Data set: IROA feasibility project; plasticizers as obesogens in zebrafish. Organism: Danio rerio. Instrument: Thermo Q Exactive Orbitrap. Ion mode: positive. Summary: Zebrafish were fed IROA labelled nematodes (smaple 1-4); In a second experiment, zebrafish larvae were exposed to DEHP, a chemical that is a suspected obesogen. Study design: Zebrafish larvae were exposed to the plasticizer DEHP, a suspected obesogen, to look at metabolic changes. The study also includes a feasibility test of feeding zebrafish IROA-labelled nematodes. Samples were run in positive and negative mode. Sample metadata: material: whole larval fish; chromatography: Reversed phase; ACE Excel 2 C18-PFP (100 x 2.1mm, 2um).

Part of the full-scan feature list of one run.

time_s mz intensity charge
107 185.030 2.4e5 1
107 191.017 7.8e4 -
107 364.065 2.0e5 1
109 203.018 4.7e4 -
109 149.525 4.6e4 -
110 125.018 3.4e5 -
110 361.182 2.5e5 1
110 278.027 6.9e4 -
110 293.999 2.7e5 1
110 133.032 1.4e5 -
110 121.072 1.2e5 -
110 255.011 1.2e5 -
110 243.018 9.6e4 -
110 194.523 7.8e4 -
110 151.042 7.6e4 -
110 128.009 7.2e4 -
110 146.020 6.1e4 -
110 232.076 5.3e4 -
110 157.027 5.1e4 -
110 136.039 5.1e4 -
110 297.003 4.3e4 -
110 116.013 4.2e4 -
110 116.024 2.4e5 -
110 317.051 1.8e5 -
110 419.083 1.5e5 -
110 435.047 1.4e5 -
110 237.011 1.3e5 -
110 215.078 1.0e5 -
110 149.024 9.5e4 -
110 244.112 9.4e4 -
110 176.998 8.7e4 -
110 180.040 5.2e4 -
110 269.018 4.3e4 -
110 139.518 3.6e5 -
110 283.007 3.2e5 -
110 226.014 7.4e4 -
110 137.015 7.0e4 -
110 126.514 6.6e4 -
110 237.000 6.6e4 -
110 140.534 6.4e4 -
110 150.519 6.3e4 -
110 297.971 6.2e4 -
110 217.526 5.0e4 -
110 451.022 4.8e4 -
110 158.030 4.5e4 -
111 72.007 8.4e4 -
111 247.998 7.3e4 -
111 244.129 1.1e5 -
112 236.110 5.0e4 -
112 150.055 6.2e4 -
112 168.065 2.3e5 -
116 273.653 8.1e4 2
116 175.107 1.1e5 -
116 252.076 2.0e5 2
116 102.535 4.2e4 -
117 139.050 3.3e5 1
117 276.107 5.0e4 -
118 138.043 3.1e5 -
118 126.524 1.5e5 -
118 273.084 1.1e5 1
118 160.024 4.7e4 -
118 183.051 1.4e5 -
118 117.519 5.8e4 -
119 220.998 8.9e4 -
119 175.002 2.9e5 -
120 118.026 4.2e4 -
121 116.053 2.6e5 -
124 117.055 5.5e4 -
126 126.027 4.6e4 -
128 83.022 3.6e5 -
128 148.019 8.2e4 -
130 132.066 4.2e4 -
130 102.535 4.2e4 -
130 112.050 1.8e5 -
131 228.097 5.6e4 -
132 250.080 8.8e4 -
133 154.083 2.2e5 1
133 133.099 1.3e5 -
133 82.537 7.4e4 -
133 232.128 9.3e4 -
133 117.518 4.8e4 -
133 110.519 1.6e5 -
134 131.033 1.3e5 -
134 123.047 5.9e4 -
134 224.110 4.3e4 1
134 119.525 2.6e5 -
134 122.027 1.7e5 -
134 145.029 1.4e5 -
134 101.023 1.3e5 -
134 79.520 9.5e4 -
134 179.004 5.2e4 -
134 299.119 5.3e4 -
137 74.060 4.8e4 -
138 88.076 1.1e5 -
140 90.976 1.1e5 -
140 88.076 1.3e5 1
144 299.100 4.5e4 -
147 332.075 5.7e4 -
148 154.941 4.8e4 -
149 95.153 9.5e4 -
149 143.162 7.1e4 -
149 140.152 1.5e5 -
149 164.147 8.8e4 -
150 148.039 5.0e4 -
150 89.035 1.7e5 -
150 88.076 1.3e5 -
150 274.103 5.9e4 -
150 246.043 5.1e4 -
150 110.009 1.9e5 -
150 79.520 1.0e5 -
151 260.072 1.1e5 2
151 216.054 6.2e4 -
151 136.115 4.2e4 -
151 133.099 1.8e5 -
151 140.961 5.2e4 -
151 154.083 3.4e5 1
151 139.119 1.2e5 -
151 126.990 1.0e5 -
151 348.068 7.4e4 -
151 90.110 6.8e4 -
151 222.074 4.2e4 -
151 160.104 2.2e5 -
151 89.035 1.8e5 -
151 79.520 1.2e5 -
151 129.979 7.1e4 -
151 169.976 7.0e4 -
152 144.992 9.7e4 -
152 145.954 4.5e4 -
153 140.126 1.4e5 -
153 138.986 1.0e5 -
154 166.073 7.1e4 -
155 79.520 8.9e4 -
155 99.055 7.4e4 -
158 88.076 1.2e5 -
161 247.128 4.6e4 -
162 142.123 6.6e4 -
163 88.076 1.2e5 1
164 175.107 1.0e5 -
164 172.035 4.8e4 -
164 133.049 4.8e4 -
164 329.029 5.4e4 -
165 267.058 2.4e5 1
165 183.042 7.1e4 2
165 88.076 1.1e5 -
165 90.977 1.0e5 -
167 157.973 9.0e4 -
169 88.076 1.2e5 -
173 121.040 2.4e5 1
173 140.982 7.9e4 -
174 79.520 9.7e4 -
176 90.977 1.1e5 -
178 160.133 1.9e5 1
178 146.117 4.5e4 -
178 126.027 4.3e4 -
180 88.076 1.1e5 -
180 240.109 5.6e4 -
181 88.076 1.1e5 -
187 201.039 6.3e4 -
187 113.060 5.7e4 -
188 153.052 5.7e4 -
189 240.109 1.2e5 1
189 238.092 3.1e5 -
189 239.101 2.9e5 -
189 88.076 1.1e5 -
190 165.064 8.1e4 -
190 168.043 4.3e4 -
190 164.056 7.3e4 -
190 260.074 5.1e4 -
191 88.076 1.1e5 -
191 209.015 9.7e4 1
192 344.057 2.5e5 1
192 180.515 6.7e4 -
192 197.507 5.7e4 2
192 304.066 8.0e4 1
192 201.531 6.8e4 -
195 88.076 1.1e5 -
199 187.986 9.5e4 -
199 364.066 4.2e4 -
200 88.076 1.2e5 -
202 119.049 8.4e4 -
202 153.064 4.8e4 -
203 187.098 1.6e5 -
203 106.992 5.4e4 -
203 107.049 4.9e4 -
203 204.063 2.8e5 1
203 129.064 1.1e5 -
203 266.032 7.5e4 -
203 147.044 7.1e4 -
203 123.044 2.2e5 1
203 210.083 1.9e5 -
203 125.069 5.4e4 -
203 272.053 5.1e4 -
204 141.978 1.3e5 -
207 113.023 5.3e4 -
208 260.072 2.2e5 2
208 166.073 9.1e4 -
209 188.054 4.9e4 -
213 202.034 1.5e5 -
213 181.060 1.9e5 -
213 159.535 1.1e5 -
